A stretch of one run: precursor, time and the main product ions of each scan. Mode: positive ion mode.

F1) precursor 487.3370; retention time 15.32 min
# above 15% of base peak
217.0888 / 226.9482 / 191.0257 / 231.0866 / 397.1941 / 305.1444

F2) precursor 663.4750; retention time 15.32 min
# above 15% of base peak
117.0961 / 511.4419 / 383.1585 / 317.1695 / 497.4015 / 496.2786 / 406.2916 / 301.1393 / 552.3314 / 279.0981 / 322.2502 / 551.3264 / 607.3900 / 296.2548

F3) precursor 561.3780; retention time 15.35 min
# above 15% of base peak
351.1938 / 439.8084 / 395.6649 / 337.3336 / 289.1006 / 123.1191 / 351.9016 / 375.2019 / 425.2303

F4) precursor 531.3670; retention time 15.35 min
# above 15% of base peak
514.2995 / 503.2922 / 370.0858 / 243.0057 / 300.1165 / 337.1509 / 243.9411 / 261.0987 / 404.9532

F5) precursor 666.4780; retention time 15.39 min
# above 15% of base peak
625.5381 / 496.2265 / 424.1854 / 641.8998 / 400.0528 / 623.0908

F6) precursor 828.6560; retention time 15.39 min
# above 15% of base peak
828.6550 / 762.4874 / 291.1196 / 323.7139 / 612.4625 / 547.6183 / 561.3810 / 811.5998

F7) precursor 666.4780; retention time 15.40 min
# above 15% of base peak
649.1851 / 317.2159 / 525.3496

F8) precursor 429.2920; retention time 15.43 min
# above 15% of base peak
201.2156 / 233.0810 / 305.0492 / 343.2177 / 123.9389 / 173.1300 / 388.2249 / 421.2288 / 175.0375

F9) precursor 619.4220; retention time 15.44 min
# above 15% of base peak
466.8353 / 276.9628 / 207.1822 / 238.1508 / 573.4296 / 349.2346

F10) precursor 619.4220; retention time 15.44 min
# above 15% of base peak
602.2755 / 399.1449 / 161.1123 / 230.1020 / 419.0504

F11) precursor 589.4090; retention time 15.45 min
# above 15% of base peak
360.3458 / 250.9104 / 340.9127

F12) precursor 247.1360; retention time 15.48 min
# above 15% of base peak
124.0862
# below 15%
107.0638 / 148.0908 / 165.1133 / 125.0927 / 125.0863 / 83.0623 / 163.0972 / 66.0366 / 189.1191 / 148.0762 / 201.0474 / 149.0852 / 161.1356

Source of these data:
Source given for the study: cover crops
Preparation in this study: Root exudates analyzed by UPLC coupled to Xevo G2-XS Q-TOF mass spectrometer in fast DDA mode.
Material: root exudate
Data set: CoverCrop RootExudates LCMS/MS DDA
Tags: cover crops
MassIVE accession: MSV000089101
